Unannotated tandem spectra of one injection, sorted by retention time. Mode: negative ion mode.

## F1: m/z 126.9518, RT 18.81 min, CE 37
[126.9051,9999]

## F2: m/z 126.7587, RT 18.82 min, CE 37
[126.9052,9999]

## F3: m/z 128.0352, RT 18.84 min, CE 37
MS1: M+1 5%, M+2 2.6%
[128.0357,9999];
[72.4023,1186];
[53.9401,1067];
[106.2390,1028];
[87.0683,977];
[91.2095,949]

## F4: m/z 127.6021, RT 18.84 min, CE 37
[102.9711,9999];
[61.0327,9212]

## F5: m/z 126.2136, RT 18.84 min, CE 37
[126.2116,9999];
[54.4817,2301];
[78.1857,2229];
[77.6777,2076];
[76.7562,2071];
[65.7813,2007];
[54.8441,1925]

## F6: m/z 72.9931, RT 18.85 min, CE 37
[72.6805,9999]

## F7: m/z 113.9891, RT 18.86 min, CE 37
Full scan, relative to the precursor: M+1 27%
[64.9507,9999];
[54.4332,9892];
[98.9630,9809];
[82.4485,9496];
[72.4294,9018]

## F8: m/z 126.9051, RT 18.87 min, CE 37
[126.9052,9999]

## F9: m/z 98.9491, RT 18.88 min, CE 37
[98.9491,9999];
[82.9541,449]

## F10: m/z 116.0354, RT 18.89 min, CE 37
[72.3745,9999];
[89.0147,7206];
[58.3575,6005];
[72.3781,4992]

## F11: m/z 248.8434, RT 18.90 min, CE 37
[98.9491,9999];
[248.8436,1737];
[126.9051,1197];
[112.9858,740]

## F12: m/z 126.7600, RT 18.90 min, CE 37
[126.9052,9999];
[127.0493,76]

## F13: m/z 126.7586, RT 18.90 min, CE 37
[126.9050,9999];
[127.0495,101]

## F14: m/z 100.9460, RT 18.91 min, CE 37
[100.9462,9999];
[84.9513,418]

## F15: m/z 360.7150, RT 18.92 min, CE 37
[126.9054,9999];
[360.7146,6811];
[79.4116,812];
[58.5145,763];
[149.5064,720];
[59.3085,707];
[87.2652,686];
[112.5926,669];
[50.6956,658]

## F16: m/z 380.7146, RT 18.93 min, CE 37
[126.9052,9999];
[380.7156,1124]

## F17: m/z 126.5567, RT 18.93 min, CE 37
[71.0609,9999]

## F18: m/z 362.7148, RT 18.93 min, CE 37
[362.7152,9999];
[126.9053,4973];
[238.2723,846];
[184.2036,701]

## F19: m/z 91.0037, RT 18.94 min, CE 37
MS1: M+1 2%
[72.5720,9999];
[75.3897,7338];
[64.7071,7304];
[68.6742,7177];
[51.9308,6913]

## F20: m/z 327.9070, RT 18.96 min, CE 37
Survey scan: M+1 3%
[126.9052,9999]

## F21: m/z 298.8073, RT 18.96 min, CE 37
[126.9054,9999];
[122.0918,4543];
[88.9892,4284];
[86.8712,3769]

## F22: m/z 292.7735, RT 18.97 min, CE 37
[126.9051,9999];
[292.7737,3759]

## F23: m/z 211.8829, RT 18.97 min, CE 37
[126.9051,9999];
[211.8822,556];
[61.9881,420];
[79.9360,367]

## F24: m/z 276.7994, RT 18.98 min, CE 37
[126.9052,9999];
[276.7997,7885]

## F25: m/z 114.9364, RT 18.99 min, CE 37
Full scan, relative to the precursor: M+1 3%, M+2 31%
[114.9364,9999];
[94.8626,422];
[101.8612,407];
[64.0740,343]

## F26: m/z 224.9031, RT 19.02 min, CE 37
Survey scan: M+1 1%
[126.9052,9999];
[71.1361,743];
[224.9038,240]

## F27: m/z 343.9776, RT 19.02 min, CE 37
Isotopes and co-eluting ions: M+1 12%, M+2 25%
[98.9490,9999];
[52.5561,1391]

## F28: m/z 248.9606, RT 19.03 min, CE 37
[98.9492,9999];
[126.9051,1169];
[112.9858,710]

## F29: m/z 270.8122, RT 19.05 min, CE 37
[126.9051,9999];
[71.9944,312];
[270.8141,202]

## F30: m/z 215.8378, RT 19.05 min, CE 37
[215.8380,9999];
[126.9052,5693];
[124.2333,298];
[152.6561,251];
[186.5131,233];
[74.7179,215];
[116.8141,212];
[62.0394,196]

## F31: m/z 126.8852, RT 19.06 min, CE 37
[126.9050,9999];
[127.0516,51]

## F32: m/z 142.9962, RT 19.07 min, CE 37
[75.0089,9999];
[53.0405,1080];
[125.8468,967];
[65.8924,926]

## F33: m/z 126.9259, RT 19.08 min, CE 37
[126.9051,9999]

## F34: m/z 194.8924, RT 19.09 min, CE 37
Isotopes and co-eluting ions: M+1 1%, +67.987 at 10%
[126.9051,9999];
[194.8922,333]

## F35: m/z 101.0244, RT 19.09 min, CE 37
[84.9514,9999]

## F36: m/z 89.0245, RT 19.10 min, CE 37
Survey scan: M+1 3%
[89.0244,9999];
[54.8081,4763];
[52.8556,4179]

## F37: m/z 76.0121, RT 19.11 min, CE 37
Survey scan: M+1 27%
[76.0122,9999];
[53.1630,1776]

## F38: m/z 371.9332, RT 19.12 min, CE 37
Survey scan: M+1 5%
[126.9052,9999]

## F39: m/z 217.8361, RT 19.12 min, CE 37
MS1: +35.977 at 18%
[217.8364,9999];
[126.9051,3877];
[111.3104,562];
[119.1888,543];
[104.8956,524];
[59.2051,505];
[111.4346,503]

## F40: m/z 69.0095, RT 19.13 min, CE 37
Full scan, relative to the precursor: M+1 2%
[69.0095,9999];
[64.6282,1865];
[52.2089,1810];
[58.7971,1639]

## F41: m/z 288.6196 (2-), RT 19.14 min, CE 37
[288.6191,9999];
[96.9606,2881];
[71.8902,842];
[132.7864,800];
[384.0264,749];
[235.8715,731];
[248.1047,709];
[95.0564,679];
[99.9891,664];
[69.7281,663];
[99.9824,604]

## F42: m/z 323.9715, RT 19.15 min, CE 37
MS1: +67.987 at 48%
[126.9052,9999];
[111.1196,531];
[311.0247,479];
[117.0228,463];
[131.1392,448]

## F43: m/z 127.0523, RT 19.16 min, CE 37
[126.9050,9999]

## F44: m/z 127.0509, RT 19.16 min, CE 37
[126.9051,9999];
[127.0491,77]

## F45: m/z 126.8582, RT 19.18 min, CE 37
[126.9052,9999];
[127.0497,80]

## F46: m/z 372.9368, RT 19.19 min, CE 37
[126.9052,9999];
[70.9754,1802];
[70.9796,516];
[51.0495,253]

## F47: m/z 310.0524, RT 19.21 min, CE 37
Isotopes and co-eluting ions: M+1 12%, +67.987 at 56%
[71.0823,9999];
[102.0559,7363];
[170.0437,2854];
[174.0777,2734];
[126.9053,2683]

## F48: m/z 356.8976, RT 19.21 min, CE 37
[126.9051,9999];
[70.5983,719];
[291.1977,663];
[119.0700,652];
[73.8616,593]

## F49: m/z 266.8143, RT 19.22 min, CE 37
[100.9463,9999];
[126.9052,8544];
[98.9490,1797];
[180.8269,1169];
[54.0102,1008];
[171.8098,995];
[59.8955,953];
[208.9928,931]

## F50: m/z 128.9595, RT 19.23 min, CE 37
[72.6182,9999];
[119.2578,7460];
[50.3928,6987];
[59.9542,6869];
[57.1692,6201];
[59.0099,6035];
[75.1102,5732]

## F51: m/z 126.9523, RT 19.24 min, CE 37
[126.9052,9999]

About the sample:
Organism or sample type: Mus musculus
Instrument: Thermo Q Exactive Plus Orbitrap
Time: 60 min after glutamine
Treatment: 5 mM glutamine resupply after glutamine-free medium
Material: primary hepatocytes
Genotype: wild type
Sample: chromatography: Other; HILICpak VT50 2D column (150 mm x 2.0 mm, 5 µm particle size, Shodex, Japan)
Study: GLS2KO vs WT mouse hepatocytes
Accession: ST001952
